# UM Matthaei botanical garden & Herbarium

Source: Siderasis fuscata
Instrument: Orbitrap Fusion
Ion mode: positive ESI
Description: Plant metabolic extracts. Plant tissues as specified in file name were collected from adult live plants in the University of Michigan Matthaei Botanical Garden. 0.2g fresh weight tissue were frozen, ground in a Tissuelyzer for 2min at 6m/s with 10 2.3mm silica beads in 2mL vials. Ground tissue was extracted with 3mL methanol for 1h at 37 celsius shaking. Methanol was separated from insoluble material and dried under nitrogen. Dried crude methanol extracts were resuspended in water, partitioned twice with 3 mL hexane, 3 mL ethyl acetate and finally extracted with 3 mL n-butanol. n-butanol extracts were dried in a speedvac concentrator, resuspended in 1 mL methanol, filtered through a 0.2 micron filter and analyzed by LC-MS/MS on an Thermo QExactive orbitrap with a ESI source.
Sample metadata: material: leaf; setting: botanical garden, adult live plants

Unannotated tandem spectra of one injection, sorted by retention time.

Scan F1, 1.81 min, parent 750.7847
pk 258.899 1000; pk 122.925 697; pk 242.925 489; pk 190.912 238; pk 274.873 213; pk 106.951 124; pk 394.875 117; pk 326.887 89; pk 174.938 66; pk 378.899 48

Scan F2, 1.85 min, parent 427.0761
pk 261.028 1000; pk 279.038 558; pk 321.049 289; pk 291.038 201; pk 243.018 194; pk 427.077 145; pk 201.007 144; pk 265.023 130; pk 189.007 122; pk 219.017 117

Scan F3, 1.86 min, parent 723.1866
pk 441.091 1000; pk 261.028 670; pk 399.081 654; pk 321.049 520; pk 381.070 512; pk 279.038 281; pk 351.060 204; pk 291.038 153; pk 333.050 83; pk 273.028 57

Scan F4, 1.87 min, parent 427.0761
pk 261.028 1000; pk 279.038 559; pk 321.049 295; pk 243.018 179; pk 291.039 164; pk 427.077 146; pk 265.023 142; pk 201.007 132; pk 219.017 130; pk 189.007 125

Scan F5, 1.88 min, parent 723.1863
pk 441.091 1000; pk 261.028 588; pk 399.081 545; pk 381.071 442; pk 321.050 410; pk 279.038 254; pk 291.039 165; pk 351.060 152; pk 333.050 72; pk 240.023 66

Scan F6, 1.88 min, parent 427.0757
pk 261.028 1000; pk 279.039 545; pk 321.049 325; pk 243.017 179; pk 291.039 176; pk 265.023 152; pk 201.007 120; pk 170.996 117; pk 189.007 107; pk 219.017 106

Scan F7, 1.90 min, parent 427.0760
pk 261.028 1000; pk 279.038 582; pk 321.049 454; pk 427.076 203; pk 291.039 191; pk 243.016 190; pk 265.023 174; pk 201.007 154; pk 219.017 139; pk 170.996 132

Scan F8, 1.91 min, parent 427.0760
pk 261.028 1000; pk 279.039 610; pk 321.049 367; pk 243.017 240; pk 265.023 192; pk 291.039 178; pk 189.007 142; pk 427.076 124; pk 333.048 98; pk 273.029 97

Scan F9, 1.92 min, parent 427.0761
pk 261.028 1000; pk 279.039 524; pk 321.050 315; pk 265.023 159; pk 291.039 157; pk 427.077 155; pk 243.019 151; pk 201.007 129; pk 219.017 119; pk 189.007 117

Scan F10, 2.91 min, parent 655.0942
pk 457.041 1000; pk 276.999 197; pk 163.039 193; pk 295.010 120; pk 411.036 113; pk 164.042 103; pk 458.137 93; pk 337.045 77; pk 439.032 77; pk 337.080 74

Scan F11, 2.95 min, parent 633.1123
pk 435.059 1000; pk 273.028 559; pk 399.040 317; pk 389.056 245; pk 453.070 234; pk 227.022 200; pk 417.049 166; pk 255.018 155; pk 337.159 137; pk 337.119 128

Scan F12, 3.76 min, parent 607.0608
pk 435.060 1000; pk 417.049 637; pk 341.018 476; pk 273.029 417; pk 255.018 329; pk 297.026 202; pk 399.039 199; pk 453.072 180; pk 389.054 125; pk 323.008 107

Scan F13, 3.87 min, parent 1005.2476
pk 1005.246 1000; pk 843.194 358; pk 681.151 167; pk 519.109 97; pk 357.059 67; pk 710.241 38; pk 266.968 34; pk 71.988 34

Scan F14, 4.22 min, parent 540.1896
pk 209.081 1000; pk 177.054 226; pk 181.086 217; pk 149.060 154; pk 153.091 81; pk 219.101 40

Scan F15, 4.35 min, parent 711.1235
pk 237.007 1000; pk 537.069 808; pk 393.049 699; pk 255.018 239; pk 375.038 239; pk 218.996 154; pk 711.122 128; pk 337.098 126; pk 337.062 123; pk 357.025 70

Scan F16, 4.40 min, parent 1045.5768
pk 565.268 1000; pk 547.259 576; pk 583.280 404; pk 1045.575 48; pk 999.584 42

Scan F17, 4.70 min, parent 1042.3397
pk 163.039 1000; pk 137.023 704; pk 299.076 201; pk 325.092 91; pk 469.318 62; pk 94.961 61; pk 345.076 60; pk 150.934 60; pk 126.150 56; pk 186.118 53

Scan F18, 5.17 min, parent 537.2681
pk 375.214 1000; pk 537.273 748; pk 357.203 286; pk 205.084 127; pk 73.079 73

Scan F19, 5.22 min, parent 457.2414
pk 457.240 1000; pk 203.052 245; pk 277.177 104; pk 279.193 83; pk 209.115 76; pk 450.493 36; pk 252.247 33; pk 422.893 32; pk 150.970 32; pk 217.197 31

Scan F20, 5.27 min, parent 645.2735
pk 645.273 1000; pk 337.104 128; pk 337.064 101; pk 483.217 63; pk 332.293 53; pk 194.925 51; pk 222.135 42; pk 116.084 39; pk 82.906 36; pk 61.084 33

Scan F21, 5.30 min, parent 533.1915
pk 487.185 1000; pk 291.039 869; pk 249.028 813; pk 367.143 339; pk 231.018 224; pk 267.039 103; pk 355.144 55; pk 307.122 47; pk 170.996 44; pk 277.023 42

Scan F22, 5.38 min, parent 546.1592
pk 502.167 1000; pk 546.158 874; pk 460.159 384; pk 337.086 99; pk 337.121 93; pk 494.837 58; pk 498.091 52; pk 182.088 50; pk 167.817 49

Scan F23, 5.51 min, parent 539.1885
pk 377.229 1000; pk 177.055 815; pk 98.060 610; pk 359.219 401; pk 425.107 256; pk 195.066 113; pk 522.160 68; pk 351.749 50; pk 151.160 49

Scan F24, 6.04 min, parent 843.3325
pk 397.153 1000; pk 355.143 557; pk 373.153 413; pk 441.142 324; pk 415.164 219; pk 244.998 74; pk 219.017 64; pk 81.070 49; pk 191.024 48; pk 88.894 45

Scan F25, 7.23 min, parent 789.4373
pk 789.440 1000; pk 184.073 186; pk 565.296 158; pk 465.209 156; pk 313.274 75; pk 185.077 51; pk 758.339 47; pk 480.397 46; pk 457.083 44; pk 233.190 40

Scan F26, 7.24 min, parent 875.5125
pk 789.439 1000; pk 565.295 163; pk 875.504 127; pk 857.493 68; pk 465.209 41

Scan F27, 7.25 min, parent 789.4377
pk 789.438 1000; pk 465.209 195; pk 565.297 177; pk 184.073 163; pk 313.273 65; pk 348.660 31; pk 233.190 28

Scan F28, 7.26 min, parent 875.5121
pk 789.438 1000; pk 565.295 178; pk 875.508 148; pk 465.210 94; pk 857.495 71

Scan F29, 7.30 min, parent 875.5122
pk 789.439 1000; pk 565.299 162; pk 875.511 155; pk 465.210 110; pk 857.496 76; pk 347.219 60; pk 777.433 53; pk 551.282 45

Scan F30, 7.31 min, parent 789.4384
pk 789.439 1000; pk 465.209 220; pk 565.297 178; pk 184.073 94; pk 347.220 43; pk 705.344 27; pk 313.276 18; pk 275.201 17; pk 307.226 13; pk 185.078 12

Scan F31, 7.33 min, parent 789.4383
pk 789.439 1000; pk 465.209 245; pk 565.298 200; pk 184.073 126; pk 347.220 53; pk 185.077 28; pk 313.276 22; pk 705.344 18; pk 233.191 14; pk 307.226 11

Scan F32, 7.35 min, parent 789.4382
pk 789.439 1000; pk 465.209 220; pk 565.297 162; pk 184.073 128; pk 347.220 54; pk 185.077 36; pk 313.274 30; pk 705.340 17; pk 627.385 17; pk 307.228 16

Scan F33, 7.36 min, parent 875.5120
pk 789.439 1000; pk 875.512 137; pk 565.297 126; pk 465.210 107; pk 857.495 57

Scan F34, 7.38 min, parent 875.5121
pk 789.438 1000; pk 565.299 137; pk 875.508 125; pk 465.209 88; pk 857.501 68; pk 347.219 53

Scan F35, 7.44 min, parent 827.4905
pk 827.490 1000; pk 535.289 219; pk 184.073 136; pk 533.271 114; pk 315.191 34; pk 609.604 29; pk 704.834 25; pk 109.021 23; pk 66.923 19

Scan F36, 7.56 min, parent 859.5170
pk 859.517 1000; pk 535.287 222; pk 565.297 170; pk 347.220 59; pk 775.424 18; pk 637.313 13; pk 147.117 12; pk 745.854 11; pk 335.257 11; pk 133.101 11

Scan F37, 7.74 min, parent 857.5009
pk 857.501 1000; pk 565.298 252; pk 533.272 218; pk 347.220 36; pk 335.258 25; pk 315.193 21; pk 81.071 19; pk 773.411 17; pk 184.073 13; pk 336.263 13

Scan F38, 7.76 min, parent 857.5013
pk 857.501 1000; pk 565.299 208; pk 533.272 203; pk 347.220 27; pk 335.259 19; pk 315.193 18; pk 773.408 15; pk 695.453 12; pk 336.261 11; pk 825.057 11

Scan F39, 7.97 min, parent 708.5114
pk 551.328 1000; pk 495.265 970; pk 607.391 854; pk 663.453 496; pk 439.202 151; pk 184.073 113
